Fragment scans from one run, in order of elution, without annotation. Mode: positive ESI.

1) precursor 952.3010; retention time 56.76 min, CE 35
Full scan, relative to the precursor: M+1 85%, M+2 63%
strong (>30%): 341.014 355.178 429.094
medium (5-30%): 267.229 280.998 325.092 370.992 444.501 445.106 518.408 519.026 834.930 888.723 933.817

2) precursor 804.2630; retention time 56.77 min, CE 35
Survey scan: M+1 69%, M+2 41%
strong (>30%): 281.150 370.902 429.027 444.920 502.796 740.789
medium (5-30%): 248.948 251.188 266.958 296.916 341.073 355.135 519.151 739.905

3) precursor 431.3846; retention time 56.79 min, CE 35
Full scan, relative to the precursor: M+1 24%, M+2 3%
strong (>30%): 243.876
medium (5-30%): 226.241 228.196 385.289
weak (<5%): 131.168 149.186 175.184 191.114 208.233 227.181 271.753 367.059 385.929

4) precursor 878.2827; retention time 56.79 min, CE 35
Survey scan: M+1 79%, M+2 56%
strong (>30%): 281.183 355.080 371.005 814.264
medium (5-30%): 267.108 296.905 324.914 341.055 429.018 444.997 502.961 831.775 832.432 859.183

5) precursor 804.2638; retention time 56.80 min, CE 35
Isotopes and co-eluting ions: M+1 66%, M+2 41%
strong (>30%): 281.204 355.124 371.010 429.123 502.466 503.142 739.950 757.716
medium (5-30%): 267.132 297.045 444.776 740.732 785.581 794.872

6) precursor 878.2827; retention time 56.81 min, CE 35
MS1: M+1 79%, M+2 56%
strong (>30%): 281.064 281.938 355.085 356.040 371.047 429.128 446.043 815.063 815.811 833.348 843.285 855.653 860.330 861.510

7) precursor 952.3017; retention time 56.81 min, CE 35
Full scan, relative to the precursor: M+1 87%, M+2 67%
strong (>30%): 341.035 355.074 429.130 905.559 933.286 934.334
medium (5-30%): 342.823 444.746 772.177 822.528 888.134 889.026 916.160 931.980

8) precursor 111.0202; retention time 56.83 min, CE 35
strong (>30%): 90.564
medium (5-30%): 99.423

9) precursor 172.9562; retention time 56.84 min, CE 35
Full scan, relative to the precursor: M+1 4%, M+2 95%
strong (>30%): 131.923

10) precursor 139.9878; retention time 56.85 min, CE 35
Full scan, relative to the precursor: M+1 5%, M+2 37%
strong (>30%): 98.917
medium (5-30%): 96.067

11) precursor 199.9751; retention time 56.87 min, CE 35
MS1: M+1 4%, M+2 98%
strong (>30%): 159.080

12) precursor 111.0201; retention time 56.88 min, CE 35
strong (>30%): 97.098
medium (5-30%): 69.039 107.977
weak (<5%): 51.069

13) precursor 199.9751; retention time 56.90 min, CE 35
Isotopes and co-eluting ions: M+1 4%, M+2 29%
strong (>30%): 158.962
medium (5-30%): 157.998 160.017
weak (<5%): 155.002

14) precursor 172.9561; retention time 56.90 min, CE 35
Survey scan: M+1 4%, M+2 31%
strong (>30%): 132.057

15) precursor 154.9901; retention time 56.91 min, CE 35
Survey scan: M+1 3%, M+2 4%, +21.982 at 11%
strong (>30%): 113.996
medium (5-30%): 96.980 110.900

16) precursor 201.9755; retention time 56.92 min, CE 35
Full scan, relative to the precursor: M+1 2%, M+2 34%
strong (>30%): 160.907
medium (5-30%): 156.160
weak (<5%): 130.058 178.928 184.091

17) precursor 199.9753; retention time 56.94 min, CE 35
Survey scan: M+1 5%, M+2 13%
strong (>30%): 158.989
medium (5-30%): 158.010 160.056
weak (<5%): 155.034 176.808

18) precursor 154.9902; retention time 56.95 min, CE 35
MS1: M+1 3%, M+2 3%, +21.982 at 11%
strong (>30%): 113.953
medium (5-30%): 97.052 110.924
weak (<5%): 93.044

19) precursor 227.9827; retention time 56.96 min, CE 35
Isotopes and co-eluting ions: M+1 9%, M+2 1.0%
strong (>30%): 186.950

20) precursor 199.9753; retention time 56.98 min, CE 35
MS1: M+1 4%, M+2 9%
strong (>30%): 158.991
medium (5-30%): 158.208
weak (<5%): 159.933

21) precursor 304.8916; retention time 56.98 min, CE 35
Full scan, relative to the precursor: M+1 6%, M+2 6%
strong (>30%): 258.929 263.853
medium (5-30%): 276.797 281.811
weak (<5%): 281.079

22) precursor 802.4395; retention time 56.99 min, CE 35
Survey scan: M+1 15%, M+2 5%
strong (>30%): 434.204 549.043 591.821 637.167 656.865 728.506 743.207 755.719 757.445 758.365 759.583 760.737 766.771
medium (5-30%): 664.112

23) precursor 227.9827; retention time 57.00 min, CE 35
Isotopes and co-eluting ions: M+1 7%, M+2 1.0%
strong (>30%): 186.944

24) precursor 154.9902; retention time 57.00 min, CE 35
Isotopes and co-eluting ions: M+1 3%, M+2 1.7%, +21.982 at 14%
strong (>30%): 113.955
medium (5-30%): 96.956 110.925
weak (<5%): 93.048

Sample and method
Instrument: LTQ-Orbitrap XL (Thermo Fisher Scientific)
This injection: a blank or control run
Title: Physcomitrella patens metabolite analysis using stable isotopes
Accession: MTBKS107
